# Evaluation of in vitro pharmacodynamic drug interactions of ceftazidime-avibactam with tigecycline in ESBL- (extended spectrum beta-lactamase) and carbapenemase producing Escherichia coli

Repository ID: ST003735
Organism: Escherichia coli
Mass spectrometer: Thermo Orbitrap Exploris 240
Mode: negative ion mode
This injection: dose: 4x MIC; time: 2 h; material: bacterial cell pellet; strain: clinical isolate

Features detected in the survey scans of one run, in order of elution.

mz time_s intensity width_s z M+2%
136.8634 441 2.1e5 7 - -
142.0205 441 1.4e5 26 - -
240.9699 441 4.5e5 22 1 -
198.8535 441 1.2e5 21 - -
168.8334 442 1.6e5 3 - -
232.9756 442 1.0e5 21 - -
231.9787 442 9.9e4 26 - -
217.0033 442 1.4e6 26 - -
235.9739 442 5.3e5 24 - -
236.9715 442 1.3e5 24 - -
179.0383 442 1.1e5 6 - -
187.8612 443 3.2e5 7 - -
189.8583 443 2.2e5 6 - -
259.8164 444 8.3e5 6 - -
261.8925 444 7.8e5 3 - -
263.8896 444 5.1e5 3 - -
297.8693 444 5.0e5 3 - -
367.8931 444 4.4e5 3 - -
365.8960 444 4.1e5 3 - -
299.8663 444 3.7e5 3 - -
167.8370 444 3.3e5 4 - -
219.8455 444 2.8e5 6 - -
169.8337 444 2.6e5 3 - -
136.8634 444 2.4e5 3 - -
253.8270 444 1.9e5 3 - -
190.8595 444 1.9e5 6 - -
256.8222 444 1.7e5 3 - -
258.8191 444 1.5e5 3 - -
301.8633 444 1.4e5 3 - -
369.8901 444 1.4e5 4 - -
171.8322 444 1.0e5 4 - -
265.8866 444 8.0e4 3 - -
61.0182 444 2.2e6 13 - -
201.8023 444 6.2e5 4 - -
134.8948 444 5.8e5 3 - -
192.8565 444 1.2e5 6 - -
261.8135 444 1.0e5 5 - -
193.8158 445 3.4e5 4 - -
178.8233 445 1.6e5 18 - -
216.8805 445 7.4e4 3 - -
176.8264 446 1.7e6 14 - -
174.8273 446 1.6e6 14 - -
153.8689 446 7.7e5 4 - -
134.8651 446 7.2e5 10 - -
186.9250 446 6.4e5 3 - -
185.9281 446 5.5e5 2 1 -
155.8659 446 4.6e5 5 - -
164.8392 446 3.9e5 3 - -
189.8616 446 2.8e5 6 - -
206.9747 446 2.3e5 4 - -
210.9465 446 2.3e5 3 - -
135.8950 446 1.7e5 16 - -
191.8588 446 1.5e5 4 - -
166.8334 446 1.2e5 8 - -
61.9873 446 1.2e5 3 - -
154.8691 446 1.1e5 3 - -
203.7993 446 7.2e4 3 - -
178.8267 446 7.1e4 4 - -
132.8681 446 1.3e6 17 - -
136.8635 446 3.7e5 5 - -
172.8256 446 7.9e4 11 - -
218.9223 446 7.8e4 15 - -
193.8542 446 7.2e4 4 - -
300.7491 447 7.0e4 8 - -
173.8315 447 1.1e6 8 - -
179.9558 447 1.5e5 6 - -
221.8427 447 1.5e5 7 - -
168.8066 447 7.5e4 13 - -
164.8364 448 1.7e6 26 - -
166.8352 448 1.1e6 11 - -
168.8326 448 4.9e5 13 - -
158.8470 448 3.5e5 24 - -
175.8285 448 2.9e5 18 - -
170.8031 448 1.1e5 13 - -
167.8347 449 1.8e6 11 1 11
161.8425 449 9.8e5 11 - -
159.8455 449 9.0e5 11 - -
194.9061 449 3.6e5 7 - -
119.9472 449 1.7e5 14 - -
387.0520 449 1.3e5 6 - -
132.9004 449 8.8e4 12 - -
112.8962 449 7.0e4 9 - -
336.8989 450 2.4e5 10 1 -
440.9925 450 1.6e5 7 1 -
262.0167 450 1.6e5 6 - -
222.9683 450 1.6e5 9 - -
264.0415 450 1.1e5 6 - -
317.9782 450 1.1e5 6 - -
325.0048 450 1.1e5 7 - -
422.9822 450 9.9e4 8 - -
440.8728 450 7.3e4 9 - -
108.9021 451 4.7e5 24 - -
329.1530 451 4.5e5 8 1 32
260.0195 451 4.4e5 6 - -
136.8919 451 4.3e5 14 - -
265.0379 451 4.1e5 6 - -
313.9603 451 3.0e5 7 - -
328.1690 451 2.1e5 6 1 35
197.0571 451 1.7e5 4 - -
299.9719 451 1.7e5 8 - -
317.9531 451 1.4e5 7 - -
221.1549 451 1.1e5 7 - -
212.9288 451 1.1e5 10 - -
319.9753 451 9.8e4 6 - -
306.0769 451 9.6e4 12 - -
302.9653 451 7.6e4 8 - -
354.9561 451 7.0e4 9 - -
293.1762 451 1.6e6 8 1 -
250.9818 451 1.3e6 7 - -
180.0669 451 9.9e5 6 1 -
316.9550 451 8.2e5 6 - -
300.9683 451 5.9e5 8 - -
215.0331 451 5.9e5 8 1 31
252.9788 451 5.1e5 7 - -
241.0308 451 4.7e5 6 1 39
209.9344 451 4.3e5 9 1 39
110.8992 451 3.1e5 23 - -
244.0456 451 3.1e5 6 - -
315.9568 451 2.6e5 7 - -
224.0608 451 2.5e5 6 - -
222.9909 451 2.3e5 7 - -
175.0015 451 1.5e5 7 - -
280.9381 451 1.3e5 9 - -
321.0052 451 1.1e5 6 - -
246.0427 451 1.0e5 6 - -
203.1040 451 9.9e4 4 - -
130.9575 451 9.7e4 15 - -
301.9678 451 9.4e4 8 - -
166.0546 451 8.6e4 6 - -
335.9026 451 7.7e4 10 - -
310.9630 451 7.5e4 5 - -
210.9319 452 1.9e6 8 - -
134.8949 452 1.5e6 12 - -
314.9581 452 1.2e6 6 - -
222.0637 452 7.6e5 6 - -
173.0044 452 6.0e5 6 - -
185.0837 452 5.5e5 6 - -
187.0904 452 5.3e5 5 1 -
220.9713 452 4.3e5 9 - -
275.9819 452 3.2e5 8 - -
319.0081 452 2.7e5 7 - -
234.9313 452 2.4e5 10 - -
277.9780 452 2.3e5 7 1 23
174.9645 452 1.9e5 8 - -
319.9543 452 1.6e5 5 - -
300.0409 452 1.6e5 3 - -
251.9814 452 1.5e5 6 - -
169.0604 452 1.4e5 6 - -
323.9487 452 1.4e5 4 - -
318.9521 452 1.2e5 6 - -
411.1377 452 1.2e5 4 - -
360.9354 452 1.1e5 8 - -
186.0924 452 1.1e5 4 - -
308.9379 452 1.1e5 6 - -
236.9283 452 9.9e4 10 - -
186.0815 452 9.9e4 6 - -
344.9756 452 9.1e4 9 - -
282.0304 452 8.5e4 4 - -
186.0519 452 7.6e4 6 - -
198.0505 452 6.9e4 4 - -
60.0173 452 2.3e6 6 - -
278.9752 452 5.7e5 8 - -
196.9946 452 2.5e5 7 - -
254.9388 452 2.4e5 8 - -
241.0016 452 2.1e5 7 - -
231.0721 452 2.1e5 6 - -
321.9511 452 1.5e5 5 - -
236.1057 452 1.4e5 8 - -
431.1274 452 1.3e5 6 - -
284.0041 452 1.3e5 10 - -
170.9114 452 1.1e5 20 - -
403.9462 452 7.8e4 7 - -
442.9898 452 7.8e4 9 - -
276.0571 452 7.3e4 5 - -
202.9607 452 7.0e4 7 - -
130.8894 453 1.8e6 8 - -
276.9782 453 1.4e6 8 - -
229.0832 453 1.1e6 5 1 -
280.0098 453 7.3e5 9 1 76
286.9122 453 7.0e5 10 - -
171.8345 453 6.8e5 5 - -
204.0880 453 3.5e5 7 - -
197.9582 453 3.4e5 11 - -
288.9092 453 3.1e5 11 - -
311.9124 453 2.7e5 9 - -
199.0459 453 2.5e5 7 - -
166.9840 453 2.3e5 8 - -
185.0570 453 1.9e5 4 - -
251.9454 453 1.4e5 11 - -
275.9355 453 1.4e5 9 - -
259.9209 453 1.3e5 9 - -
154.0608 453 1.2e5 6 - -
328.9593 453 1.2e5 7 - -
253.9420 453 1.2e5 7 - -
404.9425 453 1.1e5 7 1 -
287.9118 453 1.0e5 10 - -
364.8899 453 8.8e4 16 - -
256.9613 453 8.4e4 7 - -
315.9053 453 7.9e4 9 - -
72.9432 453 7.8e4 16 - -
233.9349 453 7.0e4 7 - -
302.9283 453 6.9e4 9 - -
310.9350 453 6.9e4 5 - -
198.9546 454 1.4e6 10 - -
172.9581 454 8.5e5 9 - -
128.0355 454 7.5e5 2 - -
252.9419 454 5.4e5 11 - -
199.9541 454 1.5e5 11 - -
250.9454 454 1.1e5 12 - -
268.9017 454 1.1e5 12 - -
324.9449 454 1.0e5 8 - -
277.9315 454 9.8e4 10 - -
356.9159 454 7.6e4 7 - -
173.9577 454 7.2e4 9 - -
92.9281 454 1.6e6 12 - -
330.9193 454 1.3e6 10 1 42
94.9252 454 1.1e6 9 - -
312.9087 454 1.0e6 10 1 46
171.0665 454 4.2e5 6 - -
380.9061 454 1.3e5 9 1 -
96.9698 454 1.1e5 22 - -
434.8932 454 8.2e4 9 - -
273.9896 454 7.3e4 9 - -
260.9180 454 7.2e4 7 - -
258.9212 455 7.2e5 9 - -
276.9318 455 5.6e5 11 - -
152.9369 455 3.5e5 26 1 70
329.9230 455 3.1e5 9 - -
200.9514 455 1.0e5 7 - -
217.0200 455 9.4e4 17 - -
216.9651 455 8.2e4 12 - -
232.9249 456 5.1e5 14 - -
154.9477 456 2.3e5 12 - -
257.9250 456 1.8e5 11 - -
96.9223 456 1.8e5 11 - -
233.9245 456 7.8e4 13 - -
168.9144 456 1.3e5 33 - -
146.8670 456 1.2e5 28 - -
144.8699 456 1.2e5 28 - -
307.0939 456 1.0e5 6 - -
128.0355 457 1.7e6 4 1 -
133.0523 457 2.7e5 5 - -
292.9462 457 8.4e4 9 - -
134.8838 458 1.5e5 27 - -
156.0436 459 9.0e5 3 1 38
224.0406 459 3.3e5 6 - -
223.0442 459 7.8e4 6 - -
271.2282 460 7.7e4 9 - -
133.8872 461 9.9e4 27 - -
156.0436 461 9.7e5 3 1 35
173.0044 461 1.3e5 13 - -
159.9057 462 8.8e5 4 - -
180.0880 462 9.8e4 9 - -
89.0245 462 7.3e5 27 - -
166.8366 463 4.9e5 6 - -
61.0182 464 1.8e6 10 - -
166.8352 464 8.2e5 6 - -
217.0032 464 6.1e5 7 - -
173.8314 464 5.7e5 3 - -
94.9252 464 5.2e5 8 - -
179.9558 464 2.2e5 7 1 51
193.8158 464 1.3e5 8 - -
256.8220 464 1.2e5 5 - -
263.8896 464 1.1e5 4 - -
202.0292 464 9.9e4 6 - -
127.0015 464 9.3e4 6 - -
119.0172 464 7.8e4 6 - -
255.8223 465 1.5e6 6 - -
257.8193 465 1.4e6 5 - -
141.0171 465 1.2e6 7 - -
159.9057 465 1.2e6 4 1 9
259.8163 465 5.3e5 5 - -
186.9249 465 4.6e5 4 - -
136.8634 465 2.6e5 16 - -
219.8456 465 2.6e5 6 - -
221.8426 465 1.7e5 5 - -
235.9739 465 1.6e5 7 - -
189.8616 465 1.4e5 5 - -
234.9760 465 1.1e5 8 - -
240.9699 465 1.1e5 9 - -
253.8271 465 8.5e4 5 - -
299.8663 465 7.5e4 6 - -
191.8588 465 7.5e4 5 - -
297.8693 465 7.5e4 4 - -
156.9911 466 3.0e5 6 - -
192.9588 466 1.6e5 26 - -
169.8341 466 1.6e5 8 - -
206.9747 466 1.4e5 5 - -
261.8925 466 1.3e5 5 - -
174.8397 466 1.2e5 10 - -
258.8192 466 1.1e5 4 - -
119.9472 466 7.4e4 7 - -
198.8087 466 7.1e4 6 - -
61.9873 466 7.1e4 6 - -
61.0182 466 1.8e6 4 - -
94.9252 466 5.6e5 5 - -
132.8682 467 6.8e5 4 - -
133.0523 467 1.3e5 4 - -
170.8285 467 9.5e4 7 - -
128.0355 468 1.1e6 11 1 -
132.8865 468 8.2e5 8 - -
330.9193 468 6.7e5 12 - -
332.9163 468 2.8e5 12 - -
117.0195 469 1.1e6 2 - -
133.0523 469 1.6e5 7 - -
140.9761 470 7.6e4 9 - -
75.0088 471 4.3e5 4 - -
136.8633 472 1.1e5 3 - -
72.9432 472 1.1e5 8 - -
173.0821 472 2.2e5 9 1 -
70.9462 472 1.3e5 9 - -
145.0508 473 2.5e5 7 - -
131.0352 473 2.4e5 8 1 -
159.0665 473 1.5e5 8 - -
215.1291 473 7.1e4 9 - -
151.0264 473 7.1e4 9 - -
83.0252 474 6.9e5 6 - -
73.0296 474 4.3e5 27 - -
276.9318 474 3.0e5 12 - -
187.0978 474 2.8e5 9 1 -
116.0355 474 2.4e5 11 1 -
112.9994 474 1.0e5 9 - -
201.1134 474 8.6e4 9 - -
60.0173 474 1.7e6 9 - -
112.9858 474 3.6e5 15 - -
88.0041 474 1.6e5 11 - -
98.0249 474 1.3e5 18 - -
102.0198 474 1.0e5 10 - -
259.9209 474 8.3e4 7 - -
186.1138 474 7.8e4 14 - -
258.9212 475 3.7e5 11 - -
257.9249 475 1.0e5 11 - -
147.0680 475 7.9e4 9 - -
119.0352 476 7.7e4 67 - -
130.8894 476 2.4e6 4 - -
128.8924 476 2.1e6 4 - -
75.0089 476 5.5e5 13 - -
210.9318 476 4.2e5 6 - -
87.0089 476 2.0e5 21 - -
288.9092 476 1.2e5 6 - -
135.0761 476 1.1e5 14 - -
209.9344 476 1.1e5 6 - -
162.9827 476 8.9e4 14 - -
275.9355 476 8.8e4 11 - -
142.0512 476 7.6e4 14 - -
60.0174 477 1.9e6 3 - -
61.0182 477 1.8e6 5 - -
208.9348 477 1.1e6 6 - -
92.9281 477 9.6e5 14 - -
132.8866 477 7.6e5 6 - -
94.9252 477 6.7e5 10 - -
170.0921 477 4.8e5 43 1 8
173.8314 477 3.2e5 3 - -
278.9752 477 1.1e5 6 - -
185.9275 477 9.2e4 4 - -
164.8398 477 1.8e6 6 - -
162.8426 478 2.0e6 6 - -
159.9057 478 1.0e6 4 - -
166.8352 478 5.9e5 7 - -
194.9061 478 2.9e5 4 - -
176.9813 478 2.6e5 11 - -
179.9558 478 2.4e5 4 - -
297.2438 478 2.0e5 86 - -
270.2158 478 8.4e4 24 - -
211.9468 479 2.5e6 3 - -
165.8376 479 2.4e6 4 - -
167.8347 479 8.0e5 6 - -
166.8368 479 5.3e5 6 - -
219.8456 479 3.3e5 3 - -
206.9747 479 2.4e5 4 1 -
221.8427 479 2.2e5 3 - -
101.0246 479 1.5e5 43 - -
167.8369 479 1.5e5 5 - -
169.8341 479 1.2e5 6 - -
178.9785 479 1.1e5 10 - -
213.8800 479 9.1e4 4 - -
181.9531 479 7.6e4 6 - -
161.9031 479 7.4e4 5 - -
178.8234 479 7.4e4 4 - -
174.8292 479 2.1e6 4 - -
89.0245 479 1.2e6 21 1 -
132.8680 479 1.1e6 5 - -
259.8164 479 9.3e5 3 - -
176.8264 479 8.6e5 4 - -
174.8274 479 7.8e5 6 - -
186.9249 479 6.1e5 4 - -
256.8222 479 2.2e5 3 - -
175.8285 479 2.1e5 4 - -
258.8192 479 1.9e5 3 - -
253.8271 479 1.8e5 3 - -
261.8135 479 1.3e5 3 - -
300.7492 479 9.4e4 3 - -
232.8539 479 8.1e4 3 - -
155.0020 480 3.0e5 8 - -
119.9472 480 1.5e5 4 - -
316.7231 480 1.1e5 3 - -
171.1029 480 1.1e5 58 - -
242.9667 480 1.1e5 37 - -
193.8542 480 8.9e4 4 - -
157.8629 480 7.5e4 3 - -
